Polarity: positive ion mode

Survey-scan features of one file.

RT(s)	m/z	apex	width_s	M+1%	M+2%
242	557.317	8.6e3	2	-	-
242	697.171	8.6e3	2	-	-
242	699.405	6.3e3	1	-	-
242	706.183	5.6e4	2	112	-
242	933.913	3.6e4	2	146	-
242	705.697	3.5e4	2	-	-
242	568.161	3.0e4	2	-	-
242	565.347	2.8e4	2	53	-
242	706.935	2.8e4	2	-	-
242	696.416	2.4e4	3	-	-
242	570.151	2.3e4	2	-	-
242	565.148	2.3e4	1	-	-
242	700.937	2.2e4	2	-	-
242	564.559	2.2e4	2	-	-
242	565.549	2.0e4	2	-	-
242	564.154	1.9e4	2	-	-
242	570.930	1.5e4	2	-	-
242	937.877	1.1e4	2	-	-
242	573.729	1.1e4	1	-	-
242	692.419	1.0e4	2	-	-
242	570.325	9.8e3	2	-	-
242	572.730	9.5e3	1	-	-
242	690.897	8.9e3	2	-	-
242	697.901	8.9e3	1	-	-
242	571.130	8.8e3	1	-	-
242	571.522	8.0e3	1	-	-
242	577.958	5.6e4	2	-	-
242	573.156	3.4e4	2	-	-
242	717.941	3.4e4	2	-	-
242	578.952	2.9e4	1	-	-
242	573.364	2.9e4	1	-	-
242	564.351	2.7e4	2	-	-
242	935.557	2.7e4	2	173	-
242	573.951	2.7e4	2	-	-
242	574.353	2.5e4	2	-	-
242	708.175	1.2e4	1	-	-
242	708.907	1.0e4	2	-	-
242	712.914	9.7e3	1	-	-
242	583.532	9.7e3	2	-	-
242	709.157	8.2e3	2	-	-
243	718.688	4.2e4	2	-	-
243	948.585	4.2e4	2	157	-
243	574.154	3.7e4	2	57	-
243	950.241	3.4e4	2	134	-
243	572.961	2.8e4	2	-	-
243	577.159	2.4e4	3	-	-
243	581.535	1.5e4	1	-	-
243	582.532	1.4e4	2	-	-
243	562.945	1.4e4	1	-	-
243	712.196	1.4e4	1	-	-
243	719.666	1.4e4	2	64	-
243	579.134	1.2e4	1	-	-
243	574.931	1.1e4	1	-	-
243	719.179	1.1e4	1	-	-
243	579.931	1.1e4	2	-	-
243	710.160	1.1e4	2	-	-
243	584.335	9.3e3	1	-	-
243	272.933	7.2e3	3	-	-
243	965.247	5.7e4	2	-	-
243	729.690	5.5e4	2	-	-
243	585.776	5.2e4	2	-	-
243	582.957	5.1e4	2	47	-
243	963.262	5.0e4	2	153	-
243	581.969	4.8e4	2	-	-
243	965.577	4.6e4	2	35	-
243	587.759	4.2e4	2	-	-
243	582.166	3.4e4	2	-	-
243	582.758	3.2e4	2	-	-
243	718.935	3.0e4	2	-	-
243	581.762	3.0e4	1	-	-
243	722.948	2.4e4	3	-	-
243	966.899	2.3e4	2	-	-
243	579.331	2.0e4	3	53	-
243	721.165	1.9e4	2	48	-
243	587.937	1.7e4	1	-	-
243	967.233	1.7e4	2	-	-
243	575.352	1.6e4	2	-	-
243	730.920	1.6e4	2	-	-
243	730.672	1.5e4	2	83	-
243	588.736	1.4e4	2	-	-
243	719.914	1.4e4	2	-	-
243	600.941	1.3e4	1	-	-
243	589.138	1.2e4	2	-	-
243	722.699	1.2e4	1	134	-
243	968.218	1.1e4	1	-	-
243	584.736	1.1e4	2	-	-
243	575.932	7.3e3	1	-	-
243	979.590	4.4e4	2	144	-
243	591.764	4.4e4	2	62	-
243	739.954	4.3e4	2	-	-
243	591.963	3.8e4	2	-	-
243	591.562	3.7e4	2	-	-
243	590.570	3.1e4	1	-	-
243	588.538	2.4e4	2	-	-
243	965.910	2.2e4	2	-	-
243	741.196	2.0e4	2	-	-
243	592.541	2.0e4	2	-	-
243	607.563	2.0e4	1	-	-
243	734.206	1.9e4	2	-	-
243	599.144	1.8e4	2	-	-
243	981.246	1.8e4	1	133	-
243	571.748	1.7e4	2	-	-
243	600.141	1.6e4	2	-	-
243	580.756	1.4e4	2	-	-
243	714.434	1.3e4	3	-	-
243	592.335	1.0e4	2	-	-
243	584.934	1.0e4	2	-	-
243	139.987	7.5e3	85	-	-
243	590.769	5.7e4	2	-	-
243	738.715	5.6e4	2	-	-
243	977.939	5.6e4	2	158	-
243	740.694	5.2e4	2	-	-
243	596.563	4.0e4	1	-	-
243	740.941	3.5e4	2	-	-
243	596.942	3.3e4	2	45	-
243	604.575	2.5e4	1	-	-
243	580.558	2.2e4	2	-	-
243	983.224	2.1e4	2	-	-
243	601.343	2.0e4	2	52	-
243	616.371	2.0e4	1	-	-
243	743.182	2.0e4	2	64	-
243	596.742	1.8e4	2	-	-
243	983.555	1.7e4	1	-	-
243	608.946	1.7e4	2	-	-
243	741.676	1.7e4	2	91	-
243	741.926	1.7e4	2	-	-
243	498.807	1.4e4	2	-	-
243	742.918	1.3e4	1	131	-
243	495.973	1.2e4	2	-	-
243	497.138	9.1e3	1	-	-
243	500.803	8.0e3	1	-	-
244	749.722	5.4e4	2	-	-
244	750.959	5.0e4	2	75	-
244	605.371	4.7e4	2	-	-
244	605.964	4.3e4	2	-	-
244	599.777	4.3e4	2	-	-
244	600.767	3.6e4	1	-	-
244	600.367	3.6e4	2	-	-
244	599.374	3.6e4	1	-	-
244	744.959	2.8e4	3	-	-
244	507.142	2.7e4	2	-	-
244	606.146	2.7e4	2	-	-
244	995.265	2.5e4	2	-	-
244	754.183	2.4e4	2	59	-
244	506.974	2.4e4	2	-	-
244	754.436	2.4e4	2	-	-
244	506.314	2.3e4	2	-	-
244	507.973	2.2e4	1	-	-
244	752.938	2.1e4	1	-	-
244	997.888	2.1e4	1	-	-
244	998.236	2.1e4	2	-	-
244	995.919	2.0e4	1	129	-
244	606.347	1.9e4	2	-	-
244	752.684	1.8e4	1	-	-
244	607.946	1.7e4	1	-	-
244	597.542	1.6e4	2	-	-
244	503.645	1.6e4	1	-	-
244	601.143	1.5e4	2	-	-
244	606.745	1.3e4	1	-	-
244	609.945	1.3e4	1	-	-
244	762.709	5.6e4	2	-	-
244	760.729	5.6e4	2	-	-
244	761.966	4.9e4	2	79	-
244	609.174	4.4e4	1	-	-
244	514.483	3.6e4	2	-	-
244	608.181	3.5e4	2	-	-
244	514.314	3.3e4	2	-	-
244	613.378	3.1e4	2	-	-
244	765.191	2.9e4	2	65	-
244	510.814	2.9e4	2	-	-
244	601.771	2.6e4	1	-	-
244	511.644	2.5e4	2	-	-
244	506.147	2.3e4	2	-	-
244	617.754	2.2e4	2	-	-
244	515.307	2.2e4	2	-	-
244	615.152	1.9e4	1	-	-
244	624.976	1.9e4	2	-	-
244	614.350	1.8e4	2	-	-
244	753.931	1.5e4	2	-	-
244	756.225	1.5e4	1	-	-
244	513.001	1.5e4	1	-	-
244	504.302	1.4e4	2	-	-
244	509.998	1.4e4	1	-	-
244	504.134	1.3e4	2	-	-
244	617.977	4.3e4	1	-	-
244	618.380	4.0e4	1	-	-
244	622.185	3.9e4	2	-	-
244	513.654	3.7e4	2	-	-
244	609.573	3.4e4	2	-	-
244	603.577	3.2e4	2	-	-
244	513.485	3.1e4	2	79	-
244	623.758	3.1e4	2	-	-
244	601.571	3.0e4	2	-	-
244	598.170	2.9e4	1	-	-
244	626.562	2.9e4	2	-	-
244	515.142	2.8e4	2	64	-
244	614.568	2.7e4	2	-	-
244	614.951	2.2e4	2	-	-
244	763.946	2.1e4	2	-	-
244	616.753	2.0e4	2	-	-
